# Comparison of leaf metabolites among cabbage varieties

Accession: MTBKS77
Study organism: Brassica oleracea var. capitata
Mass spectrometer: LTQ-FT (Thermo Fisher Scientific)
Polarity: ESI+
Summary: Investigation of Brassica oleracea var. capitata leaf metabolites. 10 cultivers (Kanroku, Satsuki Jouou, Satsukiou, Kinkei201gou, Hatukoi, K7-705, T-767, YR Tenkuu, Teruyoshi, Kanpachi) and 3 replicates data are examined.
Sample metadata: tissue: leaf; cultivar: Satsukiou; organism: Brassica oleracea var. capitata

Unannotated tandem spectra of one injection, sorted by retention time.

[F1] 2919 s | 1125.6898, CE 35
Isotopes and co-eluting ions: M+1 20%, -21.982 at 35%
995.597(8%) 996.723(5%) 1066.156(27%) 1066.767(100%) 1067.695(60%) 1106.706(28%) 1107.683(16%)

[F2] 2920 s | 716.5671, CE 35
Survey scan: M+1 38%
305.242(5%) 317.274(5%) 341.012(4%) 423.071(5%) 437.273(100%) 438.367(75%) 519.446(7%) 520.317(45%) 554.335(8%) 555.489(5%) 573.448(15%) 593.278(7%) 596.591(5%) 618.496(12%)

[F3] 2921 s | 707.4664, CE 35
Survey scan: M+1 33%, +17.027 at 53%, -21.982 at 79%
503.584(5%) 595.531(100%) 689.576(9%)

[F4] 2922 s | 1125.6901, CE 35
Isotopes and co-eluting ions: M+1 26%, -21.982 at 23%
995.673(8%) 1065.958(12%) 1066.701(100%) 1067.694(54%) 1106.682(24%) 1107.693(14%)

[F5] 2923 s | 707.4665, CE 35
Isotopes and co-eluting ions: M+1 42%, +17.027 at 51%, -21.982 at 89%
521.334(5%) 524.685(4%) 525.465(5%) 573.630(5%) 595.425(100%)

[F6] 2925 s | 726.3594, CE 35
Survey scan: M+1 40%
299.094(18%) 391.369(22%) 462.417(15%) 463.511(14%) 515.470(19%) 571.162(25%) 597.318(19%) 613.227(100%) 627.643(25%) 634.411(45%) 640.424(21%) 663.798(14%) 706.487(19%) 707.440(36%)

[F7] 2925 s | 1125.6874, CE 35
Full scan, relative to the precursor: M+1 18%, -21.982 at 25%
995.727(9%) 996.771(5%) 1066.146(28%) 1066.747(100%) 1067.662(93%) 1106.752(24%) 1107.724(23%)

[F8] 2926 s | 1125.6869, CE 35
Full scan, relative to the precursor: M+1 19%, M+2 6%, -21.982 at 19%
995.648(7%) 1066.567(100%) 1067.654(54%) 1106.697(24%) 1107.794(14%)

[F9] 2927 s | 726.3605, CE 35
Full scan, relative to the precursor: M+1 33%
289.298(23%) 330.785(31%) 390.381(26%) 444.452(24%) 464.406(21%) 469.545(27%) 475.565(28%) 609.307(23%) 613.225(100%) 614.193(36%) 631.645(23%) 633.824(30%) 645.725(30%) 707.399(55%)

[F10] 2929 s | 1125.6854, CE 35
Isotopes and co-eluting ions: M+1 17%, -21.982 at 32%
995.654(7%) 996.721(6%) 1066.573(100%) 1067.620(88%) 1106.624(23%) 1107.688(20%)

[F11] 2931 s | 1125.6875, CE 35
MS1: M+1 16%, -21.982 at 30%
995.630(6%) 996.619(5%) 1066.637(100%) 1067.678(70%) 1106.661(22%) 1107.784(19%)

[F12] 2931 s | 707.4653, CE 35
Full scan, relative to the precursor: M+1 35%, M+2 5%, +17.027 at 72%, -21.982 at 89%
595.443(100%) 613.529(5%) 675.760(5%) 689.621(4%)

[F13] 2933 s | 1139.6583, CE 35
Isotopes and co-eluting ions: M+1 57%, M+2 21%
1010.574(4%) 1081.662(100%) 1121.666(40%)

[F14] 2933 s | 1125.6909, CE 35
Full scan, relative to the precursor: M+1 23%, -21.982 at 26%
995.644(6%) 1065.954(11%) 1066.699(100%) 1067.661(59%) 1096.592(4%) 1106.653(28%) 1107.708(15%)

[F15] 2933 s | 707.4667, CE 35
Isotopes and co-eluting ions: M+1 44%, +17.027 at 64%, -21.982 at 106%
525.464(4%) 573.323(8%) 595.557(100%) 689.551(5%) 690.452(4%)

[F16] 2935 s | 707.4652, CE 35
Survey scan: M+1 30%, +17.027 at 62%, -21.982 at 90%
352.079(4%) 521.486(6%) 577.446(6%) 595.511(100%) 609.531(5%) 613.555(4%) 627.408(5%)

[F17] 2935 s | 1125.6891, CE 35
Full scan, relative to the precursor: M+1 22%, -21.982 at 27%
995.744(5%) 996.627(7%) 1066.142(21%) 1066.869(100%) 1067.729(74%) 1106.661(20%) 1107.714(27%)

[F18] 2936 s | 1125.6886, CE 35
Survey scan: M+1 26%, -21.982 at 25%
995.687(6%) 1066.670(100%) 1067.696(48%) 1106.723(23%) 1107.742(13%)

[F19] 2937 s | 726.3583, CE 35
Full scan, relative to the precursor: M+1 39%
424.998(18%) 487.250(8%) 573.242(12%) 613.406(100%) 614.371(25%) 619.532(11%) 627.586(26%) 628.595(37%) 631.617(27%) 636.387(14%) 699.543(13%) 707.584(13%) 708.327(14%) 708.959(8%)

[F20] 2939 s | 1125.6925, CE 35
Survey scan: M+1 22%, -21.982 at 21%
995.637(6%) 996.609(7%) 1065.953(9%) 1066.782(87%) 1067.684(100%) 1106.682(18%) 1107.706(32%)

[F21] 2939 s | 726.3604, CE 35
371.099(15%) 434.687(9%) 443.663(14%) 446.307(23%) 596.359(16%) 613.373(100%) 614.555(24%) 627.605(46%) 628.732(11%) 631.617(10%) 645.798(12%) 651.806(17%) 707.477(37%) 708.419(17%)

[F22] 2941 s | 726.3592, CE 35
315.213(10%) 324.215(12%) 374.986(12%) 526.566(9%) 543.634(15%) 596.265(25%) 601.383(22%) 613.194(100%) 614.125(36%) 614.956(26%) 625.115(10%) 627.783(13%) 655.283(47%) 707.623(19%)

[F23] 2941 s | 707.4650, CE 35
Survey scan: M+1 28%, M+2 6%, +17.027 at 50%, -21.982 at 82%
389.227(5%) 447.249(5%) 595.443(100%) 613.562(6%)

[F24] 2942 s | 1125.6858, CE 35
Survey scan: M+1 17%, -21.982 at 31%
995.624(8%) 996.739(6%) 1066.069(17%) 1066.700(100%) 1067.638(91%) 1096.706(4%) 1106.663(26%) 1107.692(26%)

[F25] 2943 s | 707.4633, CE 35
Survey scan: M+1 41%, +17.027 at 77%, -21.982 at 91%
451.320(4%) 521.402(4%) 573.663(4%) 595.533(100%) 613.396(8%) 614.177(4%)

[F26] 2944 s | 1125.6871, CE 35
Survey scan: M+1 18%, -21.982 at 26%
995.784(7%) 996.784(6%) 1038.567(4%) 1066.648(100%) 1067.674(93%) 1097.790(4%) 1106.618(23%) 1107.726(27%)

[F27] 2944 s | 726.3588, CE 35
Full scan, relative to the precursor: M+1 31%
275.279(22%) 339.276(14%) 502.366(10%) 573.542(12%) 596.760(9%) 613.276(100%) 613.904(24%) 614.620(13%) 627.463(17%) 666.807(10%) 682.555(12%) 707.270(25%) 708.427(15%) 709.557(10%)

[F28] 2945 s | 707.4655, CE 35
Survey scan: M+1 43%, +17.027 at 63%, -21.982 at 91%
521.367(5%) 539.719(4%) 595.511(100%)

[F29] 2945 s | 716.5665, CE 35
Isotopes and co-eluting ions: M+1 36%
274.335(35%) 371.118(31%) 392.190(49%) 437.467(28%) 454.429(29%) 505.482(24%) 569.470(58%) 573.691(98%) 575.583(100%) 598.540(72%) 604.590(40%) 618.624(35%) 647.667(41%) 689.061(61%)

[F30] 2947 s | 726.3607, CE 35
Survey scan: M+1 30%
259.324(14%) 318.330(16%) 339.047(17%) 431.294(18%) 467.258(24%) 512.265(16%) 578.703(17%) 597.639(15%) 612.974(94%) 613.675(100%) 614.680(24%) 627.581(44%) 628.484(69%) 707.267(31%)

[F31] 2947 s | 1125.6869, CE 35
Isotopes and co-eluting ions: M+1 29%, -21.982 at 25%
995.751(7%) 1066.154(25%) 1066.769(100%) 1067.687(55%) 1096.699(4%) 1106.716(28%) 1107.771(15%)

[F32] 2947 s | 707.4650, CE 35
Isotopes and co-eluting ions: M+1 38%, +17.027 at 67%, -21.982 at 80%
573.357(7%) 577.520(4%) 595.515(100%)

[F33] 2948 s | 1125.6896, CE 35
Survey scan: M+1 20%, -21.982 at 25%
995.659(7%) 1066.611(100%) 1067.620(50%) 1106.678(23%) 1107.704(13%)

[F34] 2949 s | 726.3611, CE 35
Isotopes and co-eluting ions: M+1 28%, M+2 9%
445.203(17%) 467.472(14%) 596.407(58%) 612.563(50%) 613.467(100%) 614.461(59%) 628.391(29%) 640.231(29%) 680.016(15%) 682.916(14%) 686.070(17%) 697.480(20%) 707.643(53%) 708.605(33%)

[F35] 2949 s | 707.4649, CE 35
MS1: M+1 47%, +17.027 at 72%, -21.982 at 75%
539.571(8%) 595.535(100%) 609.226(5%) 613.573(5%) 688.933(4%)

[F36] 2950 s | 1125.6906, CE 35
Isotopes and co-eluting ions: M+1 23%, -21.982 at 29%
995.676(7%) 996.707(5%) 1066.145(22%) 1066.873(100%) 1067.726(87%) 1106.667(22%) 1107.700(30%)

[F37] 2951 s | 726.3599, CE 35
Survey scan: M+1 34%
313.181(14%) 315.311(14%) 469.382(17%) 508.392(23%) 596.507(71%) 612.687(20%) 613.597(100%) 614.429(42%) 627.524(67%) 638.831(15%) 655.436(14%) 707.346(39%) 708.656(25%) 719.589(14%)

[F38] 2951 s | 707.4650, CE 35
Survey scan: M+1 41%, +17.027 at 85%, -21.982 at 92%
573.431(6%) 595.419(100%) 613.556(9%) 689.550(7%)

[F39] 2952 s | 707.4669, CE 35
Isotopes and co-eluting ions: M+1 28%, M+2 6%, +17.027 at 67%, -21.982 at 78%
451.409(6%) 537.480(4%) 595.465(100%) 609.495(5%) 613.518(4%)

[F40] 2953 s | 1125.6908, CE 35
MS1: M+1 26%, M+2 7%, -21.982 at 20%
995.664(8%) 996.658(5%) 1066.658(100%) 1067.670(90%) 1096.788(4%) 1106.668(23%) 1107.693(24%)

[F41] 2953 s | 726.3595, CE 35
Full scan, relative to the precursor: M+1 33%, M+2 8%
357.281(14%) 485.355(20%) 515.297(14%) 528.013(14%) 610.727(20%) 613.704(100%) 614.595(19%) 627.359(48%) 632.932(11%) 636.434(15%) 648.345(12%) 694.401(13%) 707.654(30%) 708.355(15%)

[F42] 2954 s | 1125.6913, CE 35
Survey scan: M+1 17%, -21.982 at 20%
995.630(8%) 996.740(5%) 1038.728(4%) 1066.065(18%) 1066.730(100%) 1067.649(70%) 1106.664(27%) 1107.676(19%)

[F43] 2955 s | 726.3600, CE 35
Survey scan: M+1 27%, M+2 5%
252.030(24%) 315.289(44%) 447.094(20%) 469.268(26%) 487.201(27%) 575.538(23%) 613.437(100%) 614.459(31%) 627.263(62%) 629.623(47%) 631.429(24%) 641.178(21%) 682.512(19%) 707.786(80%)

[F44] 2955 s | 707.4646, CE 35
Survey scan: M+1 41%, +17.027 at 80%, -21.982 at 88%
447.336(4%) 573.344(4%) 577.233(6%) 595.491(100%) 689.520(5%)

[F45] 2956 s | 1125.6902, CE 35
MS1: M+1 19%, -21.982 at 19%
995.714(7%) 1066.167(21%) 1066.784(100%) 1067.668(52%) 1106.691(28%) 1107.709(14%)

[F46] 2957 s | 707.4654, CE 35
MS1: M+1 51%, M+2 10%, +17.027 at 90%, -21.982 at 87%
521.467(7%) 595.553(100%) 613.526(5%)

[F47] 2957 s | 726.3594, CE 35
318.370(25%) 439.430(14%) 461.303(21%) 546.364(20%) 561.409(16%) 596.496(40%) 601.370(14%) 611.938(18%) 612.876(33%) 613.619(100%) 627.575(63%) 634.310(13%) 707.632(21%) 708.286(23%)

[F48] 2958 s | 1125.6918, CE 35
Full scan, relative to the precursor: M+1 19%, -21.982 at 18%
995.625(7%) 996.612(6%) 1066.633(100%) 1067.645(81%) 1106.666(21%) 1107.710(22%)

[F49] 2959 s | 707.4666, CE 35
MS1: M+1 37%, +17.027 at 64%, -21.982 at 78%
573.515(7%) 595.445(100%) 596.052(6%) 613.471(5%)

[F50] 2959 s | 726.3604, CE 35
371.384(22%) 373.857(24%) 462.504(27%) 524.668(21%) 585.225(19%) 612.942(31%) 613.585(97%) 614.223(32%) 627.538(52%) 628.193(27%) 681.262(21%) 697.715(28%) 706.636(79%) 708.032(100%)

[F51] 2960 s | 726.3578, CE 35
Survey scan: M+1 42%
319.184(22%) 516.343(31%) 578.340(14%) 585.114(25%) 595.616(10%) 601.111(10%) 613.507(100%) 614.506(36%) 627.649(85%) 628.750(12%) 641.494(9%) 689.043(13%) 707.640(30%) 708.323(44%)

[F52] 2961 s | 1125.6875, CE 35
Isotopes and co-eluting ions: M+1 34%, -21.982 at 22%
995.674(7%) 1066.632(100%) 1067.683(46%) 1106.707(23%) 1107.703(11%)

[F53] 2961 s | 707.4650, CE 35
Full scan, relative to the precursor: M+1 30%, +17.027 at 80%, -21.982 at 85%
385.343(5%) 536.886(4%) 573.676(9%) 577.467(4%) 594.858(6%) 595.538(100%) 689.308(9%)

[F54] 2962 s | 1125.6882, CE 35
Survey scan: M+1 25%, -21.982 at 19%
995.638(6%) 1066.633(100%) 1067.632(50%) 1106.674(24%) 1107.671(12%)

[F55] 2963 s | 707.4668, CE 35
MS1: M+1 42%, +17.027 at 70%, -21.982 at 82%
261.219(7%) 339.361(4%) 417.332(6%) 499.317(6%) 521.464(5%) 573.243(5%) 595.412(100%) 609.370(6%) 690.591(8%)

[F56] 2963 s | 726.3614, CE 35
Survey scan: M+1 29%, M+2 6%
318.335(48%) 323.080(12%) 555.370(22%) 596.535(47%) 613.202(92%) 614.702(56%) 625.369(21%) 627.419(100%) 628.403(12%) 658.742(9%) 665.934(18%) 680.294(10%) 707.414(86%) 708.555(66%)

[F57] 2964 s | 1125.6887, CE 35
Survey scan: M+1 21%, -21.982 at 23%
995.695(6%) 1066.593(100%) 1067.644(49%) 1106.695(21%) 1107.696(13%)

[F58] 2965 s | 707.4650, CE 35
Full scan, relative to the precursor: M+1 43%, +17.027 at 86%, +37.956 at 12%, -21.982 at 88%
595.489(100%) 613.597(9%)

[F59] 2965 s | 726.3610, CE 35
310.206(13%) 430.210(18%) 485.042(15%) 555.648(13%) 585.237(13%) 595.542(14%) 596.555(18%) 613.316(77%) 614.348(57%) 627.393(45%) 631.628(41%) 640.661(30%) 691.144(14%) 707.537(100%)

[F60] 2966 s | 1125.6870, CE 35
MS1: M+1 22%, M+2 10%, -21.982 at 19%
995.619(7%) 996.577(8%) 1065.951(11%) 1066.703(91%) 1067.641(100%) 1097.663(4%) 1106.660(22%) 1107.688(24%)

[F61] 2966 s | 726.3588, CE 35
351.895(25%) 371.281(35%) 486.270(30%) 512.242(23%) 524.335(22%) 545.002(22%) 585.543(25%) 596.521(31%) 613.468(87%) 627.538(56%) 651.654(36%) 667.572(32%) 707.628(100%) 708.788(31%)

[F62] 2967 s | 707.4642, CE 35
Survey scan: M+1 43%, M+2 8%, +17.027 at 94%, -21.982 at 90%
389.389(4%) 536.082(4%) 559.490(6%) 594.871(13%) 595.545(100%) 689.350(4%) 690.479(10%)

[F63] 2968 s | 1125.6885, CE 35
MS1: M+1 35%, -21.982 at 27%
995.639(8%) 996.736(5%) 1065.958(13%) 1066.691(100%) 1067.650(79%) 1096.731(4%) 1106.650(27%) 1107.661(22%)

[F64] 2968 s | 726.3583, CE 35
313.733(26%) 347.398(35%) 377.361(31%) 413.487(31%) 417.504(60%) 453.249(27%) 502.305(29%) 546.376(31%) 612.017(35%) 613.402(100%) 614.554(71%) 655.213(34%) 669.794(27%) 707.655(85%)

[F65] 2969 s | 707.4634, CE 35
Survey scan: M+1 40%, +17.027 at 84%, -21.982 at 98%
595.523(100%) 613.097(4%) 613.748(4%)

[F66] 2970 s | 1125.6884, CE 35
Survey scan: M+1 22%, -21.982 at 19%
995.680(6%) 996.670(5%) 1066.663(100%) 1067.688(64%) 1106.644(23%) 1107.729(18%)

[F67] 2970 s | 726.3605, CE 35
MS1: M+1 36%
311.242(41%) 338.380(23%) 388.451(26%) 416.907(41%) 528.172(28%) 596.517(37%) 613.596(88%) 627.526(41%) 637.268(32%) 655.535(27%) 664.297(24%) 693.305(36%) 707.638(100%) 708.485(25%)

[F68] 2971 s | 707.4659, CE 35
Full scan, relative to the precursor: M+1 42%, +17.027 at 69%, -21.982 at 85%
532.513(6%) 595.386(100%) 689.607(8%) 690.491(6%)

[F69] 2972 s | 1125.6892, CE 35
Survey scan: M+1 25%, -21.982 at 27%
995.691(7%) 1065.981(12%) 1066.716(100%) 1067.689(51%) 1096.646(4%) 1106.653(25%) 1107.787(14%)

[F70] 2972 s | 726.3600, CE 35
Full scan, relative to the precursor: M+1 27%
237.159(15%) 469.288(42%) 539.173(16%) 596.371(17%) 613.556(100%) 614.540(14%) 627.155(12%) 627.804(16%) 631.487(16%) 654.420(18%) 670.326(18%) 679.336(11%) 681.430(11%) 707.365(40%)

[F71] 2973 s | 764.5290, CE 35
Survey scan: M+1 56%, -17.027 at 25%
335.150(12%) 499.833(11%) 567.358(12%) 585.458(100%) 622.434(14%) 634.413(15%) 651.493(50%) 652.430(85%) 655.707(13%) 670.578(12%) 705.873(15%) 745.723(35%) 746.760(17%) 749.157(11%)

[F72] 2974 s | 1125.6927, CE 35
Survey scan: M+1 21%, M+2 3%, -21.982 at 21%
995.621(6%) 996.704(7%) 1066.585(96%) 1067.617(100%) 1097.750(4%) 1106.714(20%) 1107.737(23%)

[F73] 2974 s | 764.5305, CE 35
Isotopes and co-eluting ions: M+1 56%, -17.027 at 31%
335.215(9%) 336.195(9%) 567.455(23%) 585.419(100%) 620.195(13%) 636.386(9%) 651.377(46%) 652.550(74%) 665.600(9%) 729.324(17%) 731.498(11%) 745.540(27%) 746.333(32%) 747.003(12%)

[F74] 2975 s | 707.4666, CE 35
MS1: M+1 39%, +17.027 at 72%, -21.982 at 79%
395.405(5%) 573.684(5%) 595.468(100%) 613.259(7%) 689.994(5%)

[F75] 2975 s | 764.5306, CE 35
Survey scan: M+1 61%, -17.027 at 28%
307.295(6%) 479.480(6%) 554.067(6%) 567.330(15%) 585.407(100%) 591.466(9%) 634.548(6%) 651.609(28%) 652.513(60%) 670.644(5%) 719.860(4%) 729.383(13%) 745.302(5%) 746.350(20%)

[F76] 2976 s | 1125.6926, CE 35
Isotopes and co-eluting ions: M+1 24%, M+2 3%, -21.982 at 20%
995.672(6%) 1066.600(100%) 1067.661(76%) 1106.639(20%) 1107.677(17%)

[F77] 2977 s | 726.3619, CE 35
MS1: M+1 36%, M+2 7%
332.325(15%) 333.196(48%) 445.229(20%) 470.338(29%) 507.479(15%) 564.904(19%) 588.536(20%) 608.157(27%) 613.324(100%) 627.322(49%) 637.267(33%) 659.589(17%) 665.817(35%) 707.711(37%)

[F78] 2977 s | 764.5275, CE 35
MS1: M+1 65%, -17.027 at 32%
283.307(7%) 333.129(20%) 335.318(9%) 559.450(15%) 560.572(8%) 567.703(8%) 585.537(100%) 622.612(9%) 651.481(63%) 652.432(78%) 729.315(10%) 731.780(8%) 745.350(12%) 746.992(10%)

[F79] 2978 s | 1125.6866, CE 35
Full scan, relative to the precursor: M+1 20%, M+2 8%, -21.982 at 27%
995.638(7%) 996.691(4%) 1066.067(15%) 1066.732(100%) 1067.679(50%) 1096.751(4%) 1106.697(25%) 1107.698(15%)

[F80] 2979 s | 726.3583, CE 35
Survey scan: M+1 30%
380.278(22%) 432.116(19%) 485.210(27%) 542.386(27%) 601.766(17%) 613.535(100%) 627.546(59%) 628.855(29%) 632.908(18%) 640.231(21%) 680.233(17%) 684.538(22%) 707.808(60%) 708.479(34%)

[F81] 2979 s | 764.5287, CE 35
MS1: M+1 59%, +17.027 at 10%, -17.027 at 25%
381.450(7%) 384.698(4%) 493.235(5%) 511.359(5%) 567.577(13%) 585.497(100%) 633.512(7%) 634.454(9%) 651.501(41%) 652.434(42%) 723.390(9%) 729.385(30%) 745.468(7%) 746.447(17%)

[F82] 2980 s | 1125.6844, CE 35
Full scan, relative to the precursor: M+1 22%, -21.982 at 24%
995.786(7%) 996.683(8%) 1066.078(23%) 1066.771(95%) 1067.702(100%) 1097.744(5%) 1106.644(20%) 1107.760(30%)

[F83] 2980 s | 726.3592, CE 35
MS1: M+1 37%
318.289(29%) 427.035(16%) 469.440(16%) 543.473(20%) 596.697(25%) 609.518(21%) 613.557(100%) 614.698(24%) 627.378(40%) 650.700(30%) 683.717(13%) 690.745(26%) 707.633(33%) 708.540(37%)

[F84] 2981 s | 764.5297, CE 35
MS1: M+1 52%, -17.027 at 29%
335.356(8%) 337.211(8%) 409.413(7%) 461.360(6%) 567.449(11%) 585.529(100%) 633.797(6%) 651.438(65%) 652.491(34%) 665.430(6%) 725.122(9%) 729.265(23%) 745.522(6%) 746.406(17%)

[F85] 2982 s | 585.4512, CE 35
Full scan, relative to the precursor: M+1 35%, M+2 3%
309.360(6%) 335.184(6%) 337.270(6%) 461.377(8%) 473.425(6%) 475.483(22%) 487.390(6%) 493.420(47%) 501.400(7%) 511.476(24%) 515.466(6%) 529.542(8%) 549.485(8%) 567.537(100%)

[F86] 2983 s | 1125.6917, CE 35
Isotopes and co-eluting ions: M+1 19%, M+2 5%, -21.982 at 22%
995.628(6%) 1066.610(100%) 1067.672(65%) 1106.734(21%) 1107.745(15%)

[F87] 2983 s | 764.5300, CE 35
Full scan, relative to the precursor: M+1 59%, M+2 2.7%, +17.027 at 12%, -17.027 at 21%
307.219(9%) 334.329(6%) 461.342(8%) 567.271(10%) 585.461(100%) 595.575(8%) 633.646(14%) 651.565(41%) 652.498(57%) 668.416(5%) 723.524(7%) 729.578(15%) 745.614(8%) 746.587(41%)

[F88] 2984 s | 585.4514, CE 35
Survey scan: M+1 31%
309.200(7%) 327.323(6%) 335.253(6%) 395.437(8%) 405.361(6%) 475.384(24%) 483.323(6%) 487.471(9%) 493.356(57%) 501.362(12%) 511.524(18%) 515.378(7%) 549.442(6%) 567.428(100%)

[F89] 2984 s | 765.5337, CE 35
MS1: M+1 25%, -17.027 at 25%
335.176(22%) 441.300(10%) 483.341(9%) 540.906(12%) 583.355(9%) 586.420(12%) 626.390(9%) 635.441(33%) 653.462(100%) 654.122(9%) 661.799(10%) 667.364(37%) 738.039(8%) 747.374(52%)

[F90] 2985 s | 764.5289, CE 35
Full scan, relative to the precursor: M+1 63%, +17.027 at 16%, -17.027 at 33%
334.225(9%) 335.248(13%) 475.933(6%) 500.471(10%) 549.026(8%) 567.425(22%) 585.469(100%) 633.676(11%) 634.503(11%) 651.588(32%) 652.454(57%) 729.162(16%) 745.751(15%) 746.596(13%)

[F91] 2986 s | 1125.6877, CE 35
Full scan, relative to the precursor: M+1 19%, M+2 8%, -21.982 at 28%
995.683(7%) 996.724(6%) 1066.150(27%) 1066.755(96%) 1067.669(100%) 1096.646(4%) 1097.744(4%) 1106.599(25%) 1107.661(25%)
